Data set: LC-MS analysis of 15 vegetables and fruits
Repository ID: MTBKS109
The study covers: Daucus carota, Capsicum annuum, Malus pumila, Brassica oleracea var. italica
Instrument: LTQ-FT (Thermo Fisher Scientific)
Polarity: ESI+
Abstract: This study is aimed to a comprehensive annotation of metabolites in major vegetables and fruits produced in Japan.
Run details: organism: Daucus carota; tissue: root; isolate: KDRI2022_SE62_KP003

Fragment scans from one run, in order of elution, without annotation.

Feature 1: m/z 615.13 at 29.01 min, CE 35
605.33:31 602.32:100 597.56:33 596.36:15 585.75:41 582.57:15 579.71:17 571.14:22 559.44:43 558.42:32 554.58:24 533.46:21 531.75:12 499.56:19 491.24:14 488.39:18 455.45:25 451.04:12 434.14:49 433.19:13 428.09:18 411.90:13 365.70:16 356.13:27 327.14:65 320.91:14 287.06:11 272.06:18

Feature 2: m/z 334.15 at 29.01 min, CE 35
316.15:8 304.20:5 298.20:5 288.95:100

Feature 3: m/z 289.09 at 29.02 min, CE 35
127.91:90 126.90:100

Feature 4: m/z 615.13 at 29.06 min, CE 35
606.23:20 605.13:14 604.19:34 597.04:22 595.50:25 588.27:34 584.16:27 566.36:10 558.64:23 542.28:14 540.74:11 519.28:14 517.70:11 489.23:18 485.99:24 450.04:32 433.98:10 432.04:13 427.98:25 412.18:24 411.09:23 410.45:18 402.18:11 388.19:17 326.96:100 287.14:10 254.44:13 185.31:10

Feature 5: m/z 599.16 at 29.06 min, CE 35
518.37:4 312.16:86 311.00:100

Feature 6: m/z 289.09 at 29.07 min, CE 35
127.89:91 126.89:100

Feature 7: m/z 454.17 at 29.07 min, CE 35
447.27:36 446.55:89 442.91:12 441.99:10 441.10:7 438.16:24 437.20:26 428.54:9 418.81:9 413.96:17 411.24:100 401.59:6 397.19:7 393.20:13 369.24:6 329.52:27 328.22:6 327.09:9 325.16:29 306.20:7 293.12:13 290.39:15 289.02:12 216.05:11 197.26:12 182.08:8 165.91:8 136.11:12

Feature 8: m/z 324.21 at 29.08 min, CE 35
268.13:100

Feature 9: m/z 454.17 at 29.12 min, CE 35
447.37:28 446.64:100 438.35:23 437.12:48 426.53:24 419.24:10 411.21:61 401.36:6 400.46:9 399.72:7 398.76:11 396.82:5 382.27:10 360.36:7 342.93:6 340.73:8 329.43:12 325.18:7 316.09:9 307.12:6 293.03:14 290.04:26 288.94:18 287.09:9 275.20:7 242.13:13 229.42:8 217.11:7

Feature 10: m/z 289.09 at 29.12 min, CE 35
127.92:96 126.90:100

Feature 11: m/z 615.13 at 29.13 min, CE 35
607.70:41 607.01:27 602.26:24 599.54:15 597.63:100 594.57:22 592.48:18 579.31:22 541.63:9 540.12:11 535.93:16 533.17:21 532.41:9 529.86:23 528.92:20 517.36:14 501.26:11 500.15:12 490.25:23 464.26:21 462.46:11 460.14:14 450.26:18 438.57:18 424.04:10 385.48:12 371.35:13 342.67:30

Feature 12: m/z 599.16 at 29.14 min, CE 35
592.15:43 583.57:16 582.89:35 565.43:11 533.24:4 527.39:5 517.44:6 499.35:10 486.46:9 468.88:5 369.30:5 313.07:79 312.18:68 311.03:100 298.18:5 276.68:6 221.06:5 183.22:4

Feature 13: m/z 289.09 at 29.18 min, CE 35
126.89:100

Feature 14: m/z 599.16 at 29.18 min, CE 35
592.56:7 591.71:21 583.37:10 582.73:9 580.82:9 577.23:7 572.12:16 532.46:13 525.74:5 509.47:4 486.45:6 472.04:4 397.32:19 325.94:5 313.19:84 312.14:93 311.03:100 277.07:15 254.27:4 203.08:5 180.92:4

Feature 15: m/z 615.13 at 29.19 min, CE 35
599.07:62 580.25:20 570.03:16 564.63:23 563.96:17 526.40:16 523.50:37 519.42:51 507.72:47 505.95:46 501.53:20 500.89:100 490.40:23 487.26:22 465.43:16 456.35:43 454.13:17 453.30:17 450.91:19 415.26:18 413.28:23 392.12:26 347.28:25 334.04:31 326.92:21 309.11:19 245.29:17 235.28:17

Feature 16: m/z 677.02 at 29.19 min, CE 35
659.15:42 654.83:93 653.90:30 640.48:83 635.17:15 627.49:36 597.51:13 596.08:35 595.15:65 583.41:52 547.15:54 544.16:37 530.33:50 513.14:20 511.26:63 496.46:24 491.16:63 472.23:78 443.15:35 441.30:31 423.94:37 388.19:60 376.96:100 357.18:66 330.06:13

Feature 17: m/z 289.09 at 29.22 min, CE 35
126.85:100

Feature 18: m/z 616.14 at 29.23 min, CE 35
604.53:40 598.63:61 597.84:100 589.53:19 581.73:25 542.23:37 541.37:30 537.80:12 533.46:57 523.08:22 511.58:8 505.42:7 500.13:42 489.25:13 486.00:8 454.23:19 417.41:9 414.07:10 413.18:39 397.29:12 396.09:47 366.73:14 327.20:12 323.67:22 314.14:26 302.06:10 244.35:8 210.82:8

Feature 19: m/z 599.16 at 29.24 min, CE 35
583.52:6 582.67:10 576.24:7 541.58:11 534.97:4 472.81:5 435.97:8 397.18:5 392.23:4 364.77:6 350.04:8 313.11:92 312.18:67 311.08:100 277.18:4 263.30:4

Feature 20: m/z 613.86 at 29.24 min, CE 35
595.90:79 594.36:25 587.85:49 571.26:18 570.28:18 567.32:21 556.13:29 547.52:30 532.20:17 498.08:13 484.24:78 475.17:16 463.63:17 456.93:22 453.29:21 451.97:17 449.15:34 447.44:29 446.12:30 385.00:12 372.09:15 356.01:13 355.00:100 324.20:21 313.17:28 295.04:27 270.19:14 217.31:12

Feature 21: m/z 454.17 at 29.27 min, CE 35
437.36:10 436.11:28 415.35:9 392.24:7 379.15:7 368.26:6 356.24:11 353.60:20 315.09:7 301.22:4 289.10:100 179.23:7 166.06:13 127.09:8

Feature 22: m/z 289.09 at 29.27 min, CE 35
126.86:100

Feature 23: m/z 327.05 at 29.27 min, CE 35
326.76:6 318.02:13 309.14:28 308.21:27 303.30:5 299.21:11 289.92:18 285.93:11 284.09:6 280.95:5 271.31:8 270.15:100 269.21:61 268.03:9 265.06:8 250.91:82 244.06:5 233.24:18 221.20:12 215.13:7 213.05:5 204.62:4 176.98:6 174.85:20 164.87:7 135.90:5 110.91:4

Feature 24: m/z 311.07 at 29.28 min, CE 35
292.15:5 184.93:100 148.85:87

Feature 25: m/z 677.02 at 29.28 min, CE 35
660.57:100 659.25:24 658.31:28 641.12:53 603.74:28 602.35:36 594.10:56 559.24:16 553.29:27 546.06:26 545.23:11 541.05:18 530.70:23 525.29:20 513.93:9 509.31:13 497.24:31 495.86:12 478.39:6 473.42:13 461.18:11 412.36:9 373.42:59 355.13:6 348.72:11 316.39:35 248.98:17

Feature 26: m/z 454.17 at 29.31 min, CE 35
445.42:10 442.96:8 437.55:10 436.04:35 431.32:6 411.18:7 367.44:27 364.14:8 341.12:5 339.13:6 328.07:7 294.39:15 293.39:11 288.94:100 235.35:8 209.12:10 166.13:18 139.18:4 127.02:5

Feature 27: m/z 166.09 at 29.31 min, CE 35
148.93:5 119.91:100

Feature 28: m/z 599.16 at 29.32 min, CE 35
311.03:100

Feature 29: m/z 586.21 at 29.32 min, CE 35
569.34:6 563.19:4 528.05:7 481.21:5 477.09:4 471.07:23 459.09:6 449.84:12 421.01:100 420.17:24 311.77:4 289.04:30 166.18:8

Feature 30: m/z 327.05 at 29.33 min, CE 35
321.76:11 317.98:11 309.54:11 308.86:26 289.75:11 285.70:25 281.03:19 280.25:7 271.08:12 270.11:89 269.18:42 267.27:6 265.06:8 256.30:5 250.90:100 238.95:5 232.93:4 220.84:9 215.13:9 211.06:13 200.89:6 177.02:4 174.97:10 164.06:5 149.36:5 98.91:17
